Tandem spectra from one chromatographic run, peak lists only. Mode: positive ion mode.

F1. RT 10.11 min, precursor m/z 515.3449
strong (>30%): 121.1048 132.0870 183.9573 219.2082 355.3705 408.7911 469.3148 512.2209
medium (5-30%): 211.0886 258.2697 262.8400 283.2684 317.1156 377.2957

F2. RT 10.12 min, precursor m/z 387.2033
strong (>30%): 385.2589 387.2024
medium (5-30%): 83.0116 133.1033 135.0797 147.8886 179.1436 341.1961 372.2265
weak (<5%): 80.9482 158.9592 167.0537 209.0997 324.9535

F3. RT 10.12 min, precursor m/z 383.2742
strong (>30%): 383.2769
medium (5-30%): 92.0497 139.0638 204.1384 212.9983 261.1749 315.0110 337.0602 338.3481 371.2776 381.1553 381.1846 381.2737

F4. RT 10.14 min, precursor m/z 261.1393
strong (>30%): 90.9740 161.0913 176.0063 188.1250 190.1038 210.8851 220.1734 259.1087 259.1781

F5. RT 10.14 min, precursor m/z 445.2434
strong (>30%): 445.2404
medium (5-30%): 278.9738 399.2307 443.3316
weak (<5%): 125.1359 133.0936 160.0105 185.0707 195.1191 290.1671 305.1277 353.2302 404.9627 443.2201

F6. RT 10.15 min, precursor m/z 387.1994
strong (>30%): 385.2574 387.1985
medium (5-30%): 341.1969 385.1980
weak (<5%): 82.9432 216.9285 278.8609 322.1508 339.3294 342.1917 346.9899 356.8092 370.2753 384.8979

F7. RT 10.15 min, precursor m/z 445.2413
strong (>30%): 445.2444
medium (5-30%): 399.2400 443.2982 443.3341
weak (<5%): 93.0699 138.0635 157.1022 184.0775 270.2646 302.0116 310.0362 342.2641 401.2471 415.1372

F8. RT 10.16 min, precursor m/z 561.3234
strong (>30%): 559.3817 559.5186 561.3259
weak (<5%): 118.0959 223.1348 223.8835 345.3656 386.7264 457.2742 515.3219 558.4995 559.1869 559.2782 559.4664

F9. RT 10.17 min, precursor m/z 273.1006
strong (>30%): 106.0886 184.0815 227.9509 232.1405 271.1875 271.3246 273.0997

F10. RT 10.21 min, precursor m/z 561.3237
strong (>30%): 559.3813 559.5197 561.3235
medium (5-30%): 90.9771 107.9711 139.1031 178.1272 195.1441 240.9814 282.2781 457.5190 515.3198 516.3235 516.9647

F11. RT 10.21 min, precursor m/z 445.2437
strong (>30%): 445.2434
medium (5-30%): 90.9779 187.0424 295.1561 399.2415 400.2373 443.3029 443.3330
weak (<5%): 107.9691 113.0973 309.2057 342.1329 411.1585 427.3637

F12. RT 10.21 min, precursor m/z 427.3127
strong (>30%): 89.0634 90.9768 133.0813 145.1086 180.0990 190.8957 213.1126 282.1545 340.0141 358.9529 379.1519 424.5033 425.2836 425.3332

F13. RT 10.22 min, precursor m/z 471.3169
strong (>30%): 104.9924 176.9939 190.9033 197.0779 307.1183 336.8002 346.9642 423.3535 425.2958 468.3722 469.2000 469.2352 469.3438 469.4080

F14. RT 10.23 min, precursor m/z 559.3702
strong (>30%): 124.0866 177.1154 204.1308 237.0818 264.1772 284.8193 301.2729 331.2079 500.3559 515.3172 556.4258 556.9157 557.3965 557.4892

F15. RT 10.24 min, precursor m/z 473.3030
strong (>30%): 471.3282 473.3087
weak (<5%): 158.9682 184.8807 249.0746 291.0876 305.2466 363.1778 415.2242 430.2879 432.9734 454.1352 459.2636 471.2409

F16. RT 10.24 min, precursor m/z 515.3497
strong (>30%): 82.9448 84.0439 181.9498 294.2973 349.0983 369.7925 377.0125 381.2759 409.1833 411.2736 435.3559 469.3017 477.0048 512.9860

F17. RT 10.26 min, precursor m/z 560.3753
strong (>30%): 124.0886 168.0891 175.1315 226.9499 265.1915 332.9987 367.9359 374.1131 457.2750 479.3174 515.3232 542.9774 557.3713 560.3703

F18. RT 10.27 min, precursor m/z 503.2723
strong (>30%): 153.0895 168.0857 357.9473 361.6849 369.0190 381.3043 399.2436 418.9830 425.8337 457.2714 500.3701 501.3306 501.3746
medium (5-30%): 99.0821

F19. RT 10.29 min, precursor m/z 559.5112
strong (>30%): 559.5178
medium (5-30%): 87.0425 88.0453 295.2312 357.0121 481.3936 512.9033 515.3156 516.3120 533.3554 556.3710 557.3592 557.4541 557.8777

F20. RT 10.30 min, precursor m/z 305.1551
strong (>30%): 305.1594
medium (5-30%): 87.9776 151.1591 285.1868 303.1435
weak (<5%): 245.1044

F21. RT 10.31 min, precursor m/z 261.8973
strong (>30%): 251.9141 260.1664 261.9008

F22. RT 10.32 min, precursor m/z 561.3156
strong (>30%): 559.3791 559.5181
medium (5-30%): 172.1410 263.2421 282.2722 394.2872 397.2371 411.2440 441.9822 457.2896 515.3210 516.3240 550.0166 552.2104

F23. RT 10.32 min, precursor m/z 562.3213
strong (>30%): 559.3794 559.5194 560.3861 562.3282
medium (5-30%): 141.8494 156.0971 282.2795 311.3129 457.2871 515.3218 516.3156 557.3094 559.8698 560.5262

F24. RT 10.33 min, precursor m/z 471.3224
strong (>30%): 78.9545 124.0436 140.0139 145.1015 191.1699 203.0330 291.2772 427.2732 435.3074 455.3782 468.4247 468.5377 469.2191 469.3576

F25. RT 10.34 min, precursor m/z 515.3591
strong (>30%): 515.3542
medium (5-30%): 277.0628 469.3225 512.3712 512.4819 513.3778
weak (<5%): 158.9635 247.8102 274.2673 315.8232 361.8191 450.3293 512.2929 513.3210

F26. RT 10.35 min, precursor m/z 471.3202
strong (>30%): 90.0674 138.9054 265.1017 295.1462 305.9799 353.1422 411.3026 425.2896 442.3378 468.4069 468.5361 468.9622 469.3121 469.3810

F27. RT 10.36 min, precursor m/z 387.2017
strong (>30%): 387.1977
medium (5-30%): 341.1920 385.2453 385.2958
weak (<5%): 107.0858 235.9307 250.9853 381.6666 384.2801 385.2034

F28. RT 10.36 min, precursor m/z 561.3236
strong (>30%): 559.3813 561.3237
medium (5-30%): 282.2853 515.3190 559.5115
weak (<5%): 144.0726 176.1426 179.1093 227.0816 237.1168 476.2819 484.0032 491.0176 559.4504

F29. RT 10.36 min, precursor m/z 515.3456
strong (>30%): 95.0867 185.0149 226.8923 283.2654 304.9096 382.2281 404.0081 433.2665 451.0139 467.2607 470.3296 512.4042 512.5048 513.3362

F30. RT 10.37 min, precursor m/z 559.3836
strong (>30%): 559.3842
medium (5-30%): 87.0430 515.3038 556.4459 557.3784
weak (<5%): 161.1412 200.1077 203.1096 258.1202 271.1664 556.2868 556.3673 556.8823 557.4398

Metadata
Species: Homo sapiens
Mass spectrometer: maXis
Study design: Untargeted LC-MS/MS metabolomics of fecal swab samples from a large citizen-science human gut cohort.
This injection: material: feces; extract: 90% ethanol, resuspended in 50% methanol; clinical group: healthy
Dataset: AmericanGut3K dataset
MassIVE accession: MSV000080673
